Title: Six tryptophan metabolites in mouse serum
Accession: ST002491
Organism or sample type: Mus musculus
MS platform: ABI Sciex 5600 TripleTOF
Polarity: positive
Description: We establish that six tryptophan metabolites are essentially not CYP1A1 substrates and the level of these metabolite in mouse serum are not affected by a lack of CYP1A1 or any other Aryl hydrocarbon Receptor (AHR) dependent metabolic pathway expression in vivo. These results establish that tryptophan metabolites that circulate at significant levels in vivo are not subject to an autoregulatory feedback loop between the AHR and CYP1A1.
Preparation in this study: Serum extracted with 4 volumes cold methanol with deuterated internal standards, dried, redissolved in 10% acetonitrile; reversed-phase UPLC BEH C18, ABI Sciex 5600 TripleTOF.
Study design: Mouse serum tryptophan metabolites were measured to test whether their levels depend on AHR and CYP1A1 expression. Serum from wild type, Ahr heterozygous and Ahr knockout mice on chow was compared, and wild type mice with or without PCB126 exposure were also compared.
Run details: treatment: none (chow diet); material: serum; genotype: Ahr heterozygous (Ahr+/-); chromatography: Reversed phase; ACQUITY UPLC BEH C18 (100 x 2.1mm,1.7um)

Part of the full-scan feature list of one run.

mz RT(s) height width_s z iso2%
747.902 668 1.7e3 13 - -
393.227 668 1.1e3 23 - -
423.278 668 9.2e2 13 - -
943.550 668 9.1e2 16 - -
267.098 668 7.8e2 49 - -
276.101 668 7.3e2 16 - -
60.045 668 3.8e2 26 - -
515.312 671 1.6e3 18 - -
572.217 671 1.5e3 28 - -
807.421 671 1.3e3 10 - -
422.293 671 1.2e3 26 - -
803.899 671 1.2e3 23 - -
420.260 671 1.1e3 13 - -
502.258 671 1.0e3 21 - -
497.720 671 1.0e3 28 - -
538.781 671 7.5e2 28 - -
526.273 671 5.6e2 21 - -
283.151 673 1.3e3 21 - -
469.327 673 1.2e3 13 - -
328.247 676 2.3e3 10 - -
522.284 679 2.1e3 41 - -
521.273 679 1.9e3 23 - -
906.577 679 1.2e3 18 - -
553.200 679 9.7e2 18 - -
583.335 679 8.1e2 28 - -
672.345 679 6.2e2 28 - -
485.285 679 6.2e2 21 - -
387.252 681 2.1e3 13 - -
811.890 681 1.9e3 8 - -
369.239 681 1.6e3 10 - -
574.212 681 8.8e2 26 - -
514.665 681 6.1e2 26 - -
613.242 684 1.3e3 44 - -
475.334 684 1.2e3 18 - -
504.273 684 8.9e2 28 - -
828.901 684 8.6e2 18 - -
431.313 686 1.4e3 10 - -
552.327 686 1.2e3 23 - -
369.190 686 1.2e3 16 - -
469.519 686 3.5e2 23 - -
907.576 689 1.8e3 23 - -
671.337 689 1.4e3 18 - -
908.581 692 2.4e3 10 - -
343.263 692 2.2e3 10 - -
319.241 692 1.3e3 13 - -
782.564 692 7.5e2 39 - -
461.242 692 3.7e2 21 - -
483.292 694 2.2e3 28 1 -
981.500 694 2.0e3 8 1 -
497.283 694 1.3e3 26 - -
485.237 694 1.2e3 18 - -
504.318 697 1.3e3 31 - -
383.204 697 1.2e3 18 - -
351.212 697 4.3e2 10 - -
487.305 699 2.0e3 13 1 -
542.757 699 8.6e2 10 1 -
552.202 699 7.5e2 16 1 -
343.211 699 4.9e2 16 - -
415.319 699 4.4e2 16 - -
250.177 702 2.0e3 10 - -
800.400 702 8.5e2 13 - -
534.249 702 5.9e2 18 - -
267.098 702 5.4e2 21 - -
287.612 702 3.7e2 18 - -
597.230 702 3.4e2 34 - -
518.227 705 4.7e2 16 - -
289.116 705 2.9e2 16 - -
393.223 705 2.9e2 39 - -
280.611 705 2.4e2 34 - -
384.273 707 1.5e3 8 - -
313.189 707 1.2e3 8 - -
334.259 707 1.1e3 13 - -
371.205 707 1.1e3 8 - -
511.301 707 1.1e3 10 - -
447.309 707 1.0e3 10 - -
448.309 707 8.0e2 23 - -
549.299 707 6.6e2 18 - -
495.276 707 6.0e2 28 - -
615.242 707 4.8e2 31 - -
564.912 707 4.0e2 26 - -
616.238 707 3.9e2 31 - -
285.109 707 3.7e2 34 - -
558.344 707 3.2e2 39 - -
335.181 707 2.1e2 31 - -
281.172 707 2.0e2 16 - -
645.325 710 1.9e3 10 1 -
491.298 710 1.6e3 13 - -
503.303 710 1.1e3 21 - -
685.317 710 8.7e2 18 - -
536.333 710 7.7e2 18 - -
509.298 710 7.3e2 10 - -
556.329 710 6.2e2 16 - -
413.267 710 5.4e2 18 - -
571.328 710 5.1e2 10 - -
573.222 710 5.0e2 18 - -
276.103 710 4.5e2 26 - -
575.265 710 4.1e2 10 - -
450.269 710 4.1e2 34 - -
532.281 710 3.6e2 18 - -
253.142 710 3.4e2 10 - -
